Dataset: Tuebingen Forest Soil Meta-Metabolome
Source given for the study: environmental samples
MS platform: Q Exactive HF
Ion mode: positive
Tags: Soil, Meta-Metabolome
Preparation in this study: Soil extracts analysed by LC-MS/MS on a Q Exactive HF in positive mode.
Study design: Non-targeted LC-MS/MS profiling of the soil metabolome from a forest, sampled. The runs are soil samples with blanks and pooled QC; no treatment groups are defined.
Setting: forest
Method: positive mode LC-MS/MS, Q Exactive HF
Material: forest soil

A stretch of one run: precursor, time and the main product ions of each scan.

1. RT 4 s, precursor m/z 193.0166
mz_values = [57.0704, 73.0470, 81.0705, 93.0704, 95.0855, 104.0709, 107.0856, 121.0651, 121.1015, 133.1010, 135.0805, 135.1168, 137.0961, 147.1167, 149.0444, 149.0592, 167.0548, 193.0158];
intensity_values = [557, 402, 621, 642, 760, 454, 468, 422, 444, 535, 455, 572, 402, 427, 491, 414, 1000, 384];

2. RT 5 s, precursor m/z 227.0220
mz_values = [55.0547, 57.0704, 69.0702, 71.0859, 81.0702, 83.0861, 86.0965, 97.1013, 159.0809];
intensity_values = [903, 1000, 759, 412, 424, 374, 340, 327, 295];

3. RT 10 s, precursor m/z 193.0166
mz_values = [57.0705, 69.0704, 81.0700, 93.0700, 95.0861, 104.0706, 105.0697, 107.0858, 119.0859, 121.1012, 133.1010, 135.0803, 135.1169, 147.0802, 149.0449, 149.0960, 167.0551, 193.0182];
intensity_values = [619, 532, 809, 833, 823, 752, 636, 693, 531, 1000, 540, 644, 569, 550, 719, 660, 950, 557];

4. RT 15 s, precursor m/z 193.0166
mz_values = [57.0706, 69.0706, 73.0473, 93.0702, 95.0855, 104.0706, 105.0700, 111.0812, 119.0860, 121.0649, 121.1009, 133.1014, 135.1171, 137.0596, 149.0460, 149.0590, 167.0554, 193.0168];
intensity_values = [644, 428, 428, 977, 581, 909, 451, 395, 420, 475, 580, 506, 659, 396, 450, 440, 1000, 434];

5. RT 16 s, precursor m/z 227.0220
mz_values = [55.0549, 57.0342, 57.0704, 69.0703, 71.0859, 83.0858, 86.0968, 95.0857, 97.1012, 101.9257, 145.1004, 159.1178];
intensity_values = [498, 446, 1000, 938, 583, 875, 499, 545, 430, 375, 480, 404];

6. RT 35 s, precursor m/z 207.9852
mz_values = [99.0442, 107.0858, 116.9666, 144.9609, 156.9745, 158.9633, 174.9846, 176.9736, 184.9691, 185.9280, 185.9699, 186.9594, 187.9164, 188.9236, 190.0864, 203.9378, 204.9685, 205.9271];
intensity_values = [50, 68, 99, 111, 87, 82, 288, 329, 1000, 114, 50, 69, 589, 54, 78, 325, 599, 667];

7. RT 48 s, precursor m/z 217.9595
mz_values = [57.0341, 73.0472, 91.0577, 119.0853, 133.1012, 172.9516, 172.9768, 174.9853, 176.9334, 178.9220, 194.9434, 195.9410, 196.9318, 198.0229, 200.0526, 203.1431, 212.9545, 217.9590];
intensity_values = [102, 125, 107, 51, 63, 61, 138, 57, 146, 63, 1000, 123, 593, 60, 289, 75, 87, 171];

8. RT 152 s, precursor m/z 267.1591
mz_values = [74.0971, 81.0702, 85.0649, 93.0699, 95.0492, 97.0648, 105.0699, 107.0854, 109.0646, 123.0800, 133.1007, 147.0799, 149.0957, 216.8900, 244.8850, 247.0255, 250.0686, 267.1570];
intensity_values = [801, 441, 430, 592, 584, 435, 480, 428, 441, 440, 451, 441, 465, 485, 638, 693, 408, 1000];

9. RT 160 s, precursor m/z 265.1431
mz_values = [74.0969, 81.0703, 93.0702, 95.0495, 99.0444, 105.0702, 107.0860, 109.0648, 119.0857, 121.1014, 145.1012, 147.0807, 149.0957, 161.0957, 173.0955, 191.1063, 244.8860, 265.1421];
intensity_values = [580, 530, 729, 488, 1000, 602, 658, 628, 617, 475, 488, 504, 735, 490, 550, 529, 512, 873];

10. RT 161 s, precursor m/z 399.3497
mz_values = [74.0970, 100.1125, 182.1902, 183.1937];
intensity_values = [347, 45, 1000, 135];

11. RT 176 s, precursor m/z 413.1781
mz_values = [57.0706, 74.0970, 75.1001, 135.0417, 171.0628, 218.8656, 265.1042, 301.1252, 413.1778];
intensity_values = [76, 1000, 43, 40, 98, 53, 69, 163, 345];

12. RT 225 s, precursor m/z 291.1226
mz_values = [81.0704, 93.0702, 95.0860, 99.0442, 105.0700, 107.0854, 109.0651, 119.0857, 121.1009, 147.0805, 171.1162, 175.1114, 210.1027, 216.9683, 227.1428, 245.1526, 273.1120, 291.1211];
intensity_values = [322, 340, 284, 266, 309, 241, 306, 359, 239, 303, 255, 401, 404, 521, 556, 327, 566, 1000];

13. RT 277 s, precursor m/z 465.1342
mz_values = [57.0705, 74.0970, 167.1073, 185.0421, 189.0891, 351.1410, 352.1441, 353.1450];
intensity_values = [33, 484, 35, 365, 34, 1000, 191, 41];

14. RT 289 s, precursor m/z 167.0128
mz_values = [57.0452, 80.9456, 81.0706, 84.9602, 93.0575, 93.0701, 95.0858, 102.9704, 107.0859, 109.0649, 116.9665, 121.1012, 125.9863, 128.9509, 139.9821, 144.9610, 146.9612, 154.9697];
intensity_values = [44, 52, 75, 1000, 35, 42, 41, 89, 81, 35, 197, 38, 34, 268, 185, 72, 178, 49];

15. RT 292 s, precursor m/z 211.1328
mz_values = [69.0704, 71.0498, 81.0705, 93.0700, 95.0859, 107.0858, 109.1012, 111.0444, 123.0805, 125.0959, 135.1165, 151.1111, 153.0910, 161.1316, 187.9155, 193.1222, 205.9267, 211.1318];
intensity_values = [141, 250, 212, 102, 224, 105, 104, 215, 1000, 166, 114, 142, 796, 111, 139, 102, 151, 713];

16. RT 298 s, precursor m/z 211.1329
mz_values = [55.0548, 57.0705, 69.0703, 70.0656, 71.0496, 81.0702, 85.0653, 95.0860, 99.0444, 107.0856, 111.0442, 113.0599, 123.0808, 133.1014, 153.0910, 193.1217, 205.9270, 211.1308];
intensity_values = [176, 176, 174, 154, 210, 217, 273, 308, 220, 165, 249, 156, 1000, 178, 920, 173, 209, 646];

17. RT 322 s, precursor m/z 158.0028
mz_values = [55.9351, 63.0028, 72.0814, 72.9378, 78.9976, 88.9689, 90.9482, 97.0080, 106.9923, 107.9507, 113.9639, 125.0027, 128.0709, 128.9509, 135.9454, 137.9870, 146.9614, 153.9560];
intensity_values = [529, 57, 68, 107, 196, 63, 92, 256, 543, 57, 86, 1000, 126, 369, 177, 116, 256, 141];

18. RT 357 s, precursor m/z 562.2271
mz_values = [52.0751, 54.0611, 57.0705, 74.0970, 75.1001, 89.0597, 215.0707, 227.9430, 232.2097, 248.7576];
intensity_values = [31, 34, 116, 1000, 59, 34, 35, 32, 34, 32];

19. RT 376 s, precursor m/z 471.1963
mz_values = [57.0706, 74.0970, 93.0693, 189.0769, 303.3421, 357.2034, 358.2042, 438.4277, 471.1961];
intensity_values = [63, 659, 38, 41, 72, 938, 254, 45, 1000];

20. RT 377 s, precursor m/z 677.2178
mz_values = [74.0971, 91.1237, 102.9850, 137.0597, 159.0409, 187.8961, 290.8890, 415.2084, 563.1332, 563.2256, 564.2247];
intensity_values = [312, 53, 48, 105, 184, 55, 55, 54, 69, 1000, 417];

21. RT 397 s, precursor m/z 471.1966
mz_values = [57.0706, 74.0969, 75.9683, 89.0608, 219.9652, 219.9897, 304.3012, 329.8927, 357.1544, 357.2032, 358.2059, 359.2174, 471.1950];
intensity_values = [114, 988, 40, 49, 98, 96, 43, 42, 62, 1000, 312, 154, 917];

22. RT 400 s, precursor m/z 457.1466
mz_values = [74.0969, 121.0647, 131.0485, 137.0597, 138.0628, 147.0431, 149.0598, 151.0748, 161.0595, 161.0953, 163.0748, 175.0753, 177.0904, 189.0905, 253.1206, 291.0847, 303.0829, 303.3185];
intensity_values = [273, 44, 37, 1000, 100, 39, 48, 67, 181, 60, 65, 38, 62, 93, 41, 138, 42, 41];

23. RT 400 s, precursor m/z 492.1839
mz_values = [57.0707, 74.0970, 75.1005, 107.0498, 117.9618, 137.0597, 161.0599, 162.0672, 298.9829, 342.3065];
intensity_values = [98, 1000, 53, 41, 38, 238, 104, 78, 37, 37];

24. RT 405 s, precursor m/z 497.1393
mz_values = [57.0705, 74.0970, 75.1006, 85.0652, 497.1383];
intensity_values = [86, 1000, 60, 56, 629];

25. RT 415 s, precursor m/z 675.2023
mz_values = [74.0970, 75.0206, 137.0597, 215.0680, 223.1611, 381.1333, 397.1254, 561.2106, 562.2109, 675.2015];
intensity_values = [119, 42, 41, 47, 36, 30, 36, 73, 19, 1000];

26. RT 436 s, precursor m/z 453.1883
mz_values = [51.0078, 57.0705, 74.0970, 75.1003, 214.8844, 220.1474, 220.1707, 275.1979, 303.3187, 336.3437, 410.6562, 453.1866];
intensity_values = [38, 83, 1000, 60, 38, 45, 145, 41, 52, 42, 42, 762];

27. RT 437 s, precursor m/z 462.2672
mz_values = [57.0706, 74.0970, 220.0001, 255.7435, 340.7090, 349.1979];
intensity_values = [126, 1000, 115, 36, 35, 104];

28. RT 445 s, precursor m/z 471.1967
mz_values = [74.0971, 117.0954, 277.1393, 303.3130, 303.3463, 355.2617, 357.2036, 358.2083, 359.2174, 471.1959];
intensity_values = [695, 47, 49, 51, 59, 46, 1000, 233, 81, 856];

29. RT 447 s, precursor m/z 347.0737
mz_values = [74.0970, 81.0705, 137.0960, 203.0699, 217.0491, 218.0571, 233.0805, 234.0843];
intensity_values = [99, 36, 42, 50, 57, 295, 1000, 112];

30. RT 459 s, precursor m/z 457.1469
mz_values = [74.0970, 117.0698, 137.0598, 138.0633, 151.0750, 161.0592, 189.0897, 225.1750, 291.0821];
intensity_values = [389, 34, 1000, 82, 73, 91, 66, 41, 150];

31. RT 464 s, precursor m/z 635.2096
mz_values = [74.0968, 137.0596, 138.0630, 145.0643, 147.0439, 148.0470, 161.0591, 175.0753, 179.0697, 189.0908, 224.0219];
intensity_values = [103, 1000, 88, 38, 195, 37, 37, 99, 33, 59, 31];

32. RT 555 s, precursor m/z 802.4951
mz_values = [74.0970, 105.0701, 480.9825, 649.4493, 650.4534, 651.4555];
intensity_values = [106, 31, 30, 1000, 410, 73];

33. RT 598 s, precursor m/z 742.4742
mz_values = [74.0970, 589.4283, 590.4306, 591.4407];
intensity_values = [108, 1000, 369, 61];

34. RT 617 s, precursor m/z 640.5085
mz_values = [74.0970, 333.2440, 346.2524, 347.2572, 360.2681, 361.2718, 362.2762, 374.2838, 375.2868, 388.2996, 389.3022, 402.3152, 403.3187, 416.3305, 417.3329, 445.3698, 446.3725, 640.5079];
intensity_values = [170, 67, 222, 105, 1000, 348, 68, 850, 287, 413, 161, 259, 91, 150, 66, 580, 228, 729];

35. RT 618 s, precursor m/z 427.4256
mz_values = [57.0705, 69.0707, 71.0860, 74.0970, 90.9771, 158.9640, 216.7802, 226.9515];
intensity_values = [91, 46, 33, 370, 1000, 491, 96, 260];

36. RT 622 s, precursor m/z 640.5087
mz_values = [74.0970, 217.0265, 332.2386, 333.2451, 346.2524, 347.2581, 360.2683, 361.2717, 374.2840, 375.2876, 388.2995, 389.3032, 402.3152, 403.3184, 416.3307, 445.3701, 446.3732, 640.5084];
intensity_values = [227, 75, 69, 70, 257, 96, 1000, 360, 975, 287, 484, 174, 258, 86, 185, 682, 274, 797];

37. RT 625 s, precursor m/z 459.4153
mz_values = [57.0705, 74.0970, 75.1002, 80.9482, 90.9770, 129.9875, 217.9669, 217.9936, 291.0783, 347.1404, 373.2711, 403.2025];
intensity_values = [148, 1000, 36, 49, 81, 142, 34, 39, 107, 53, 43, 76];

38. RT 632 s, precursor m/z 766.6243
mz_values = [57.0706, 74.0970, 77.0570, 330.2786, 567.3931, 607.4248, 608.4310, 609.4346, 693.5347, 694.5380, 695.5419];
intensity_values = [50, 165, 39, 36, 40, 140, 102, 31, 1000, 629, 153];

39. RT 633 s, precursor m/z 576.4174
mz_values = [57.0706, 71.0859, 73.0288, 74.0970, 75.1004, 85.1018, 89.0601, 109.1016, 129.9876, 216.9793, 303.3271, 490.6746, 503.4255, 576.4160];
intensity_values = [173, 30, 48, 1000, 50, 39, 39, 40, 40, 238, 50, 33, 40, 48];

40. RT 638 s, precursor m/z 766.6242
mz_values = [57.0705, 74.0970, 77.0571, 567.3914, 607.4260, 608.4306, 693.5346, 694.5383, 695.5419];
intensity_values = [32, 110, 39, 42, 135, 93, 1000, 558, 142];

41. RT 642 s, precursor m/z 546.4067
mz_values = [57.0705, 74.0970, 75.1002, 305.1301, 361.1924, 362.1957, 417.2549];
intensity_values = [125, 1000, 53, 52, 127, 31, 56];

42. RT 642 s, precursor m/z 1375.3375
mz_values = [96.1156, 113.9164, 123.1174, 129.0020, 152.8100, 152.9213, 153.0323, 153.1439, 372.0322, 787.3015, 947.5451, 949.5614, 1360.3174, 1375.3376];
intensity_values = [9, 9, 10, 9, 46, 28, 25, 17, 10, 11, 19, 29, 13, 1000];

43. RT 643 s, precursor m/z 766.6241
mz_values = [57.0705, 74.0970, 77.0570, 567.3934, 607.4252, 608.4295, 609.4361, 693.5343, 694.5378, 695.5414];
intensity_values = [32, 144, 41, 53, 134, 104, 34, 1000, 576, 144];

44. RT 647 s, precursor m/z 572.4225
mz_values = [57.0705, 74.0970, 75.1002, 331.1456, 387.2076, 388.2097, 443.2706, 444.2740, 499.3334];
intensity_values = [135, 1000, 47, 63, 115, 35, 182, 51, 63];

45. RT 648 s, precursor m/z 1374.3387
mz_values = [152.8108, 152.9221, 153.0323, 165.0908, 191.1808, 216.9911, 285.0089, 286.0105, 299.0614, 301.0590, 302.0611, 303.3202, 355.0718, 357.0666, 360.0274, 361.0263, 720.1921, 1374.3405];
intensity_values = [49, 41, 29, 28, 35, 26, 64, 27, 35, 53, 26, 83, 51, 40, 36, 47, 27, 1000];

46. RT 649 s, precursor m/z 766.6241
mz_values = [57.0705, 71.0861, 74.0969, 77.0569, 322.2152, 330.2785, 567.3928, 607.4256, 608.4294, 693.5344, 694.5380, 695.5402];
intensity_values = [79, 45, 445, 35, 44, 39, 68, 146, 110, 1000, 646, 165];

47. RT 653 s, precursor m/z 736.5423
mz_values = [57.0706, 74.0970, 75.1003, 129.1014, 327.0773, 383.1399, 439.2031, 440.2032, 495.2650, 551.3268, 607.3857];
intensity_values = [161, 1000, 56, 32, 54, 75, 118, 36, 82, 92, 34];

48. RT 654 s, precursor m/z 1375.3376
mz_values = [95.0863, 119.0854, 152.8099, 152.8225, 152.9212, 152.9340, 153.0336, 165.0898, 183.1163, 191.1791, 301.0602, 303.3203, 331.1876, 355.0711, 357.0699, 361.0277, 949.5627, 1375.3368];
intensity_values = [26, 17, 39, 20, 40, 17, 25, 17, 17, 32, 21, 22, 20, 26, 21, 20, 25, 1000];

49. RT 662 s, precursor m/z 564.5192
mz_values = [57.0705, 74.0970, 75.1003, 89.0602, 90.9771, 158.9641, 226.9512, 282.2789, 310.3090];
intensity_values = [133, 1000, 36, 49, 733, 533, 564, 56, 56];

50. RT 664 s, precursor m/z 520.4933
mz_values = [57.0706, 74.0970, 75.1001, 89.0599, 217.1081];
intensity_values = [102, 1000, 34, 35, 101];

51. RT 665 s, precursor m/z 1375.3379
mz_values = [152.8101, 152.8238, 152.9211, 152.9341, 153.0327, 165.0914, 167.0561, 191.1803, 285.0105, 287.0085, 301.0590, 303.3270, 357.0669, 358.0653, 362.0298, 683.3665, 949.5548, 1375.3373];
intensity_values = [40, 20, 32, 13, 28, 13, 13, 21, 16, 17, 14, 22, 15, 14, 16, 13, 23, 1000];

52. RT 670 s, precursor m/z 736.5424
mz_values = [57.0706, 74.0970, 217.1176, 327.0764, 367.1090, 383.1380, 423.1711, 439.2039, 479.2346, 495.2656, 496.2670, 535.2960, 536.2988, 551.3307, 591.3580, 592.3682, 647.4216, 648.4246];
intensity_values = [226, 1000, 53, 41, 46, 69, 103, 96, 132, 64, 38, 216, 46, 59, 158, 50, 281, 95];

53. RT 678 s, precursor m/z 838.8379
mz_values = [59.0498, 71.0861, 74.0970, 81.0704, 90.9771, 95.0859, 129.9877, 158.9639, 226.9513, 294.9386, 362.9250, 430.9141];
intensity_values = [53, 40, 692, 30, 495, 46, 36, 521, 1000, 48, 200, 47];

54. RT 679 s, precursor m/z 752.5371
mz_values = [57.0706, 74.0970, 75.1004, 303.3458, 381.1240, 437.1879, 439.2043, 493.2505, 494.2504, 495.2653, 549.3111, 550.3172, 551.3236, 605.3755, 606.3792, 607.3834, 661.4377, 662.4391];
intensity_values = [209, 1000, 45, 49, 35, 96, 40, 167, 51, 51, 215, 81, 33, 224, 86, 36, 161, 73];

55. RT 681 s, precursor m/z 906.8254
mz_values = [74.0970, 81.0703, 90.9771, 95.0858, 107.0861, 129.9881, 158.9642, 191.1792, 216.9572, 216.9832, 226.9514, 227.9546, 265.9624, 294.9378, 303.3125, 303.3457, 362.9271, 430.9120];
intensity_values = [534, 32, 490, 35, 31, 43, 532, 34, 64, 138, 1000, 32, 44, 54, 37, 33, 208, 59];

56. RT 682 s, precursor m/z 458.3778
mz_values = [50.9295, 50.9325, 51.0410, 74.0970, 129.9874, 217.2614, 358.2523, 359.2574, 372.2682, 373.2742, 374.2784, 386.2835, 387.2909, 388.2963, 458.3777];
intensity_values = [39, 12, 14, 22, 14, 22, 24, 15, 315, 189, 47, 20, 24, 10, 1000];

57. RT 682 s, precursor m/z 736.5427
mz_values = [57.0705, 74.0970, 216.8267, 327.0751, 383.1406, 439.2037, 495.2654, 496.2625, 551.3251];
intensity_values = [133, 1000, 131, 53, 65, 69, 84, 33, 47];

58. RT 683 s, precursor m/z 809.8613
mz_values = [57.0705, 59.0499, 62.9823, 69.0705, 74.0969, 75.1002, 81.0709, 83.0855, 90.9769, 95.0859, 107.0861, 129.9875, 158.9640, 197.9749, 226.9511, 265.9615, 461.2280, 681.0343];
intensity_values = [161, 113, 61, 46, 1000, 33, 36, 49, 316, 44, 33, 468, 267, 128, 373, 419, 39, 36];

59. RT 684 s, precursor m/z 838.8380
mz_values = [59.0498, 71.0860, 74.0970, 90.9771, 95.0858, 158.9641, 218.2015, 226.9512, 227.9543, 294.9387, 362.9258, 430.9142];
intensity_values = [31, 34, 470, 531, 46, 435, 81, 1000, 37, 39, 180, 37];

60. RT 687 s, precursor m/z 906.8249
mz_values = [74.0970, 90.9771, 95.0864, 158.9641, 191.1787, 226.9515, 226.9773, 265.9615, 294.9387, 303.3150, 362.9248, 430.9105];
intensity_values = [392, 454, 31, 489, 44, 1000, 42, 40, 32, 52, 196, 68];

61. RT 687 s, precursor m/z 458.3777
mz_values = [50.9295, 50.9325, 51.0409, 74.0970, 129.9876, 217.2776, 358.2518, 359.2581, 372.2681, 373.2740, 374.2783, 386.2834, 387.2908, 458.3775];
intensity_values = [36, 12, 13, 22, 15, 16, 25, 12, 292, 193, 48, 21, 24, 1000];

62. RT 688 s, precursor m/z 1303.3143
mz_values = [90.9774, 95.0859, 105.0699, 107.0854, 109.1015, 121.1014, 144.9200, 145.1008, 158.9641, 159.1177, 173.1334, 191.1788, 226.9526, 265.9620, 285.0129, 287.0096, 299.0630, 1303.3134];
intensity_values = [43, 43, 39, 29, 45, 31, 47, 46, 47, 37, 32, 78, 88, 38, 36, 30, 39, 1000];

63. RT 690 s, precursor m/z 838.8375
mz_values = [74.0970, 90.9771, 158.9640, 218.0732, 226.9513, 227.9549, 294.9389, 362.9253, 430.9116];
intensity_values = [462, 469, 526, 64, 1000, 42, 40, 176, 42];

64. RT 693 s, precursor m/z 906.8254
mz_values = [74.0969, 90.9771, 129.9872, 158.9640, 226.9512, 227.9560, 294.9382, 362.9265, 430.9130];
intensity_values = [357, 459, 37, 462, 1000, 36, 38, 200, 86];

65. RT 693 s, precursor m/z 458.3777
mz_values = [50.9295, 50.9325, 51.0410, 57.0705, 74.0970, 129.9874, 217.2666, 358.2518, 359.2581, 372.2684, 373.2740, 374.2789, 386.2819, 387.2883, 458.3777];
intensity_values = [38, 10, 13, 10, 26, 14, 26, 23, 15, 262, 198, 45, 18, 19, 1000];

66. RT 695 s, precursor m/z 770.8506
mz_values = [57.0706, 59.0500, 71.0864, 74.0970, 90.9770, 105.0012, 158.9640, 220.2368, 226.9512, 227.9549, 294.9406, 362.9264];
intensity_values = [62, 30, 42, 190, 687, 43, 601, 41, 1000, 32, 32, 89];

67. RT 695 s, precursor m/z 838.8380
mz_values = [74.0970, 90.9771, 158.9641, 217.8634, 226.9513, 227.9541, 294.9381, 362.9263, 430.9125];
intensity_values = [358, 454, 500, 76, 1000, 38, 60, 179, 55];

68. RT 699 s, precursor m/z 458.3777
mz_values = [50.9296, 50.9326, 51.0411, 57.0706, 74.0969, 90.9773, 129.9875, 216.8126, 216.8397, 303.3185, 358.2527, 359.2577, 372.2677, 373.2741, 374.2785, 386.2827, 387.2903, 458.3775];
intensity_values = [39, 8, 15, 13, 32, 9, 10, 20, 21, 7, 24, 14, 245, 178, 52, 20, 15, 1000];

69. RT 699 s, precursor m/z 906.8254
mz_values = [74.0969, 90.9770, 129.9875, 158.9640, 226.9512, 226.9769, 227.9553, 294.9386, 362.9254, 430.9136];
intensity_values = [340, 432, 31, 466, 1000, 39, 34, 56, 213, 81];

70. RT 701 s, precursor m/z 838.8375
mz_values = [59.0498, 74.0969, 90.9771, 158.9640, 217.8593, 226.9513, 227.9532, 294.9391, 362.9260, 430.9125];
intensity_values = [50, 346, 494, 506, 65, 1000, 52, 55, 183, 47];

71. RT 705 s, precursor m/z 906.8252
mz_values = [74.0970, 90.9771, 95.0855, 158.9640, 226.9513, 294.9368, 362.9254, 430.9137];
intensity_values = [243, 481, 35, 525, 1000, 56, 193, 81];

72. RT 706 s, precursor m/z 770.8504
mz_values = [57.0706, 74.0970, 90.9770, 158.9640, 217.0408, 226.9512, 227.9538, 294.9379, 362.9259];
intensity_values = [44, 124, 652, 563, 61, 1000, 42, 37, 91];

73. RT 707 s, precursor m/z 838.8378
mz_values = [59.0496, 74.0969, 90.9771, 158.9640, 217.8656, 226.9512, 227.9540, 294.9380, 362.9261, 430.9116];
intensity_values = [41, 281, 517, 572, 70, 1000, 35, 60, 165, 53];

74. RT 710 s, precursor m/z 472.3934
mz_values = [57.0705, 64.9780, 74.0970, 118.0940, 118.1026, 135.0027, 216.8257, 303.3483, 372.2679, 373.2761, 386.2839, 387.2888, 388.3007, 399.3624, 400.2996, 401.3080, 472.3935];
intensity_values = [11, 10, 35, 11, 9, 17, 48, 9, 43, 29, 285, 180, 35, 9, 22, 19, 1000];
